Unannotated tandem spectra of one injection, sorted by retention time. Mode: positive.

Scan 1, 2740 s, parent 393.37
95.085 0.376
97.101 0.311
109.101 0.581
111.116 0.312
113.059 0.169
123.116 0.601
137.132 0.734
141.091 0.183
151.147 0.373
165.127 0.187
165.163 0.313
179.142 0.168
179.179 0.239
183.137 0.704
207.173 0.215
221.189 0.181
225.184 0.181
249.221 0.201
291.267 0.151
357.349 0.155
375.361 0.688
393.373 1.000

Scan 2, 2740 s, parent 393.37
123.119 0.056
137.157 0.055
151.137 0.060
165.194 0.071
183.146 0.073
197.167 0.058
207.183 0.074
221.200 0.061
225.187 0.073
239.196 0.099
249.300 0.095
253.228 0.102
267.255 0.107
281.269 0.132
291.272 0.054
295.245 0.158
309.291 0.182
323.290 0.116
337.417 0.085
357.362 0.122
375.395 1.000
376.309 0.188

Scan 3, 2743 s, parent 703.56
184.076 1.000
185.062 0.269
186.106 0.106
685.563 0.153

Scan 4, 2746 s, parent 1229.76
265.129 0.395
362.353 0.390
410.474 0.628
414.112 0.523
453.287 0.471
609.519 0.473
684.351 0.654
685.549 0.385
696.453 0.438
713.283 0.368
845.788 0.415
895.767 0.444
917.541 0.389
952.587 0.423
1008.359 0.344
1026.516 0.355
1071.882 0.457
1088.130 0.390
1092.926 0.349
1134.060 0.608
1211.868 1.000
1213.182 0.333

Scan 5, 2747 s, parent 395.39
97.121 0.100
111.136 0.098
123.108 0.121
125.148 0.087
137.113 0.058
149.126 0.153
151.179 0.082
165.180 0.040
167.213 0.091
177.230 0.041
191.180 0.196
338.417 0.041
339.355 0.071
359.401 0.399
377.392 1.000
378.356 0.107

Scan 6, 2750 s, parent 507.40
451.327 0.064
461.452 0.092
471.521 0.111
489.495 1.000
490.447 0.062

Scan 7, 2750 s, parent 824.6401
184.073 0.199
227.200 0.969
255.231 1.000

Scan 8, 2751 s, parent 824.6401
183.994 0.051
227.210 0.732
255.242 1.000
639.597 0.080
806.667 0.129
807.673 0.066

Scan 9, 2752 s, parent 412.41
123.150 0.045
167.185 0.050
338.361 0.041
359.380 0.040
377.366 0.369
394.451 1.000
395.385 0.185

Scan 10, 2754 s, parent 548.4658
210.237 0.106
211.185 0.122
308.361 0.044
394.407 0.043
488.414 0.075
491.573 0.041
492.297 0.043
493.204 0.691
502.496 0.054
503.453 0.050
512.328 0.074
513.340 0.094
530.457 1.000
531.444 0.491
532.493 0.046

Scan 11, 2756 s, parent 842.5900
184.083 0.061
655.750 0.136
656.655 0.161
657.698 0.973
806.707 0.099
808.596 0.311
824.695 1.000
825.749 0.053

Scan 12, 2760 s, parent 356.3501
97.100 0.093
100.075 0.083
109.100 0.047
111.116 0.046
268.299 0.088
294.314 0.258
296.329 0.105
300.325 0.065
308.331 0.093
310.308 0.079
310.346 0.041
314.342 0.065
326.340 1.000
338.341 0.513

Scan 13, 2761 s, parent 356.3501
310.370 0.085
326.340 0.128
338.387 0.349
339.305 1.000

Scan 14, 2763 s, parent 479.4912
140.125 1.000
309.360 0.053
423.154 0.095
433.453 0.417
434.334 0.090
461.491 0.444
462.417 0.307

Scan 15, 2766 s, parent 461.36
83.107 0.069
85.097 0.305
99.092 0.296
121.018 0.283
141.110 0.446
149.040 0.155
167.062 0.167
191.067 0.360
209.115 0.338
219.205 0.052
289.181 0.300
303.087 0.265
307.172 1.000
320.288 0.047
321.229 0.772
403.479 0.069
404.467 0.077
405.376 0.214
425.355 0.068
442.791 0.104
443.489 0.726
444.508 0.182

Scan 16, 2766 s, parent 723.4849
146.981 0.123
184.073 0.075
540.473 1.000
664.464 0.333

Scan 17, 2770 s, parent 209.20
139.031 0.067
149.016 0.933
166.984 0.534
182.229 0.107
191.048 1.000

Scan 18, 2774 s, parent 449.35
85.084 0.357
86.123 0.176
99.101 0.291
123.087 0.089
141.098 0.958
142.157 0.737
143.161 0.203
149.060 0.092
151.092 0.124
165.176 0.054
179.149 0.046
289.089 0.417
290.113 0.971
291.163 1.000
307.369 0.110
308.175 0.295
309.189 0.403
391.392 0.186
407.421 0.074
413.394 0.094
430.798 0.054
431.422 0.835

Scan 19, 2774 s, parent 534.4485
95.086 0.319
101.086 0.272
156.981 0.260
201.969 0.277
227.199 1.000
366.167 0.286
367.108 0.359
419.489 0.286
423.172 0.797
429.294 0.345
478.836 0.289
479.232 0.715
508.041 0.277
523.244 0.363

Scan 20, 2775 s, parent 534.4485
199.093 0.082
423.210 0.050
447.354 0.063
474.430 0.044
476.513 0.070
478.352 0.050
479.329 0.078
488.537 0.044
498.602 0.072
499.365 0.049
502.428 0.064
516.498 1.000
517.378 0.346

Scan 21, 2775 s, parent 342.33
282.315 1.000
314.304 0.089

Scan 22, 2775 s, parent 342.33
282.310 1.000
324.329 0.043

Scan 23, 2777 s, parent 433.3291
95.085 0.049
109.101 0.078
123.116 0.081
149.023 1.000
149.059 0.048

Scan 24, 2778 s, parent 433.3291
85.107 0.433
99.117 0.164
127.099 0.551
141.100 0.689
149.021 0.409
275.083 1.000
289.158 0.757
293.158 0.195
307.217 0.226
321.077 0.041
375.404 0.048
377.446 0.055
415.441 0.406
416.432 0.044

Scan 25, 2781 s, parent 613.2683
239.233 0.328
339.993 0.174
594.762 0.069
596.180 1.000

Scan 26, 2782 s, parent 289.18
106.141 0.153
109.151 0.184
114.105 0.081
123.167 0.065
135.063 0.190
149.146 0.063
151.146 0.072
167.119 0.085
177.109 0.171
187.215 0.068
189.158 0.055
191.111 0.280
205.235 0.066
219.195 0.096
227.138 0.132
228.153 0.140
231.202 0.108
247.237 0.165
249.017 0.077
271.134 1.000
272.216 0.323
273.217 0.201

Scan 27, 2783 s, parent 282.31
97.125 0.013
114.150 0.013
123.134 0.018
137.135 0.013
151.113 0.023
177.184 0.017
195.143 0.016
207.236 0.016
208.231 0.029
246.268 0.014
247.301 0.135
264.190 0.068
265.227 0.324
282.306 1.000

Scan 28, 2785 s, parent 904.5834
286.980 0.160
368.169 0.107
446.498 0.243
476.490 0.105
561.646 0.135
583.743 0.105
599.692 0.477
605.897 0.193
644.565 0.118
699.562 0.108
719.724 0.165
732.692 0.118
736.422 0.126
744.351 0.133
817.540 0.141
832.467 0.107
846.726 0.277
851.857 0.123
863.381 0.135
869.837 0.226
886.623 1.000
887.795 0.701

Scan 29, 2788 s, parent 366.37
95.085 0.048
97.101 0.090
100.075 0.032
109.101 0.055
111.116 0.063
114.091 0.049
121.101 0.036
123.116 0.041
128.107 0.050
135.116 0.060
142.122 0.035
149.132 0.058
156.138 0.035
163.148 0.038
184.169 0.032
212.200 0.034
226.216 0.031
240.231 0.033
282.278 0.031
331.335 0.175
349.345 0.210
366.373 1.000

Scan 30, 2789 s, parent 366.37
198.217 0.040
212.225 0.059
226.282 0.063
240.291 0.077
254.259 0.067
282.301 0.069
296.311 0.064
310.331 0.050
331.379 0.490
349.406 1.000

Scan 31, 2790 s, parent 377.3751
85.120 0.056
95.095 0.092
97.088 0.108
109.109 0.112
111.113 0.081
121.142 0.047
123.119 0.184
125.078 0.118
137.142 0.077
139.169 0.054
149.088 0.108
151.120 0.058
165.055 0.041
167.151 0.372
177.202 0.081
191.176 0.295
193.174 0.042
209.198 0.041
251.310 0.041
319.294 0.093
359.349 1.000

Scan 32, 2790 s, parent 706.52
184.073 1.000
185.076 0.237
186.077 0.102

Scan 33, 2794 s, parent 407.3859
95.085 0.447
97.100 0.285
109.064 0.154
109.101 0.729
111.116 0.228
113.059 1.000
123.080 0.270
123.116 0.676
127.075 0.246
137.096 0.359
137.132 0.594
141.090 0.183
151.111 0.210
151.147 0.482
155.106 0.361
165.127 0.238
165.163 0.228
169.122 0.149
179.142 0.200
197.153 0.140
389.379 0.144
407.390 0.269

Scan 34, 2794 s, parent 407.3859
123.119 0.092
137.111 0.090
151.119 0.116
169.145 0.110
179.172 0.089
183.125 0.111
207.175 0.095
211.152 0.140
225.172 0.239
239.214 0.219
253.197 0.208
267.215 0.292
281.258 0.290
295.210 0.235
309.273 0.231
323.256 0.306
333.323 0.110
337.287 0.166
351.279 0.167
361.377 0.206
371.366 0.090
389.399 1.000

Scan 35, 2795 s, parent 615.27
239.145 0.259
240.220 0.116
241.294 0.062
340.070 0.042
341.140 0.054
342.023 0.100
559.262 0.057
596.382 0.076
597.607 0.329
598.276 1.000
606.936 0.058

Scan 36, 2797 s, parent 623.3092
267.266 0.387
322.020 0.228
371.019 0.040
511.322 0.078
567.373 0.615
604.814 0.076
606.222 1.000

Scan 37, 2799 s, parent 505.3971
194.983 0.047
295.333 0.058
379.305 0.047
393.461 0.088
407.440 0.061
445.471 0.051
447.501 0.058
449.473 0.083
459.456 0.110
460.766 0.045
461.462 0.049
469.527 0.165
473.501 0.042
475.733 0.048
487.479 1.000
488.448 0.206

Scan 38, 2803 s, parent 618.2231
250.094 0.090
308.362 0.201
321.029 0.096
327.300 0.088
341.297 0.098
342.379 0.090
394.720 0.070
530.605 0.089
543.722 0.069
555.640 0.069
558.545 0.085
559.660 0.075
560.656 0.087
561.469 0.147
572.568 0.085
573.519 0.173
581.653 0.079
582.565 0.076
583.451 0.115
599.671 0.852
600.651 1.000
601.534 0.314

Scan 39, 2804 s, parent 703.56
184.058 1.000
185.073 0.198
186.063 0.100
685.651 0.103

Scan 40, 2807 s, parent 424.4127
125.159 0.046
268.312 0.044
282.279 0.055
284.350 0.050
336.411 0.049
340.411 0.051
364.379 0.068
368.430 0.095
369.187 0.172
378.374 0.080
388.339 0.077
394.443 0.048
396.433 0.094
406.389 1.000
407.395 0.867

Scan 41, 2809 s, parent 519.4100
463.303 0.192
473.533 0.040
474.561 0.061
483.476 0.083
501.497 1.000
502.536 0.048

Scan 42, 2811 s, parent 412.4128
123.113 0.114
167.132 0.115
301.259 0.049
338.389 0.148
356.352 0.061
359.398 0.101
377.388 1.000
394.447 0.817
395.381 0.565
412.413 0.288

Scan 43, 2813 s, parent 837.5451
91.054 0.043
95.085 0.089
109.101 0.043
119.085 0.049
121.101 0.045
131.085 0.044
133.100 0.047
184.073 0.529
207.997 0.077
227.200 0.048
341.304 0.128
653.547 1.000

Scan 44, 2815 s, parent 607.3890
439.201 0.230
495.263 1.000
551.327 0.115

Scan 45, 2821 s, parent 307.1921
149.051 1.000
167.033 0.379
251.053 0.078
289.202 0.301

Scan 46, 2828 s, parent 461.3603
83.079 0.165
85.113 0.560
99.073 0.520
113.126 0.042
120.982 0.045
141.112 1.000
148.988 0.090
155.101 0.601
166.996 0.084
191.012 0.055
209.082 0.070
289.081 0.761
302.149 0.074
303.140 0.553
307.194 0.871
321.173 0.893
443.399 0.110

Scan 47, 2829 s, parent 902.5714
227.216 1.000
228.252 0.268
255.299 0.060
283.216 0.081
284.311 0.073
309.301 0.131
469.481 0.075
470.235 0.067
482.270 0.078
609.608 0.104
619.441 0.083
627.651 0.066
642.703 0.133
659.682 0.069
717.749 0.188
756.339 0.058
849.949 0.094
872.040 0.214
872.860 0.272
884.776 0.510
885.742 0.226
893.461 0.142

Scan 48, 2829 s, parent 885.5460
139.056 0.060
184.073 0.165
199.800 0.058
226.094 0.060
243.864 0.063
252.150 0.071
265.255 0.077
269.228 0.151
283.019 0.665
287.237 0.125
295.259 0.080
309.279 0.120
332.652 0.059
339.289 0.339
343.261 0.146
434.312 0.063
569.496 0.089
603.531 0.143
625.517 1.000
669.727 0.085
679.970 0.065
764.601 0.073

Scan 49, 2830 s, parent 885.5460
339.288 0.040
625.498 1.000
867.728 0.043

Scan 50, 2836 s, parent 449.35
85.109 0.301
86.123 0.169
99.104 0.240
109.143 0.043
123.122 0.080
141.145 0.913
142.135 0.686
143.122 0.163
149.033 0.078
150.051 0.055
151.087 0.083
289.190 0.345
290.167 0.914
291.185 1.000
307.263 0.068
308.210 0.253
309.207 0.340
391.425 0.139
413.440 0.063
431.440 0.644

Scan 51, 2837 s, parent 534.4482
328.397 0.140
423.273 0.056
447.345 0.055
460.453 0.045
474.532 0.089
476.498 0.083
479.416 0.139
489.352 0.044
492.554 0.049
498.552 0.092
502.564 0.082
516.485 1.000
517.450 0.378

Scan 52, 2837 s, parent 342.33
282.314 1.000

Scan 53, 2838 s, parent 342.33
282.334 1.000

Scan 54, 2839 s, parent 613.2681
239.235 0.362
339.991 0.170
596.146 1.000

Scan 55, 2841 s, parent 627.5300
269.198 0.065
314.382 0.051
339.353 0.106
340.338 0.135
341.333 1.000

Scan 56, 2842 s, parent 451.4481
95.061 0.041
109.125 0.106
111.097 0.071
123.162 0.156
125.112 0.095
137.158 0.078
139.076 0.069
140.102 0.058
151.109 0.171
153.155 0.041
155.111 0.043
165.178 0.083
179.202 0.078
193.185 0.141
309.361 0.054
395.391 0.040
415.475 0.150
433.410 1.000
434.399 0.106

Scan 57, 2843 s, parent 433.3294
99.114 0.169
109.111 0.048
123.116 0.044
127.124 0.545
141.098 0.665
149.023 0.350
167.167 0.049
275.091 1.000
289.115 0.859
293.181 0.276
307.164 0.274
321.134 0.076
377.398 0.053
415.462 0.624
416.463 0.062

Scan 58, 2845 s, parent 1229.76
309.376 1.000
323.252 0.373
326.268 0.234
343.352 0.484
361.358 0.805
362.335 0.693
401.345 0.212
520.599 0.210
608.291 0.220
613.786 0.330
626.427 0.216
815.543 0.276
848.468 0.328
952.637 0.193
1068.048 0.272
1158.869 0.188
1161.071 0.196
1183.111 0.216
1184.807 0.316
1204.060 0.316
1211.854 0.374
1213.125 0.230

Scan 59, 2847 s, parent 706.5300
184.073 1.000
185.076 0.259
186.077 0.107

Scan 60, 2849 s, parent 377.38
95.070 0.098
97.103 0.087
109.069 0.130
111.103 0.109
121.154 0.076
123.076 0.187
125.076 0.132
139.182 0.052
149.191 0.110
151.075 0.065
153.177 0.054
167.161 0.422
179.134 0.048
191.174 0.297
205.231 0.063
209.147 0.055
219.195 0.043
233.205 0.099
275.320 0.043
319.330 0.090
359.347 1.000
360.308 0.061

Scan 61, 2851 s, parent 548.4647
210.126 0.118
211.129 0.080
225.178 0.059
227.238 0.045
415.362 0.050
457.270 0.226
473.485 0.087
488.481 0.082
490.538 0.053
492.176 0.062
493.314 0.328
502.576 0.061
503.500 0.057
512.479 0.105
516.586 0.056
530.487 1.000
531.434 0.441
532.506 0.060

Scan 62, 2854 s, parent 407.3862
95.085 0.548
97.100 0.270
109.064 0.155
109.101 0.810
111.116 0.251
113.059 1.000
123.080 0.344
123.116 0.781
127.075 0.303
137.096 0.428
137.132 0.646
141.091 0.249
151.111 0.239
151.148 0.565
155.106 0.328
165.127 0.212
165.163 0.265
169.122 0.180
179.142 0.206
183.137 0.165
193.158 0.167
407.388 0.204

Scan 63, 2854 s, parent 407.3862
137.111 0.095
151.145 0.106
169.123 0.107
183.151 0.118
193.176 0.096
197.146 0.157
211.154 0.154
221.179 0.088
225.174 0.247
239.203 0.222
253.226 0.241
267.214 0.313
281.238 0.299
295.265 0.242
309.288 0.225
323.271 0.359
333.344 0.109
337.319 0.184
351.308 0.166
361.388 0.205
371.360 0.099
389.341 1.000

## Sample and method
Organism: Homo sapiens
Acquired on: LTQ Orbitrap Velos
Treatment: mock infection
Extract: MPLEx chloroform phase (lipids)
Material: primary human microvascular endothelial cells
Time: 24 h
Method: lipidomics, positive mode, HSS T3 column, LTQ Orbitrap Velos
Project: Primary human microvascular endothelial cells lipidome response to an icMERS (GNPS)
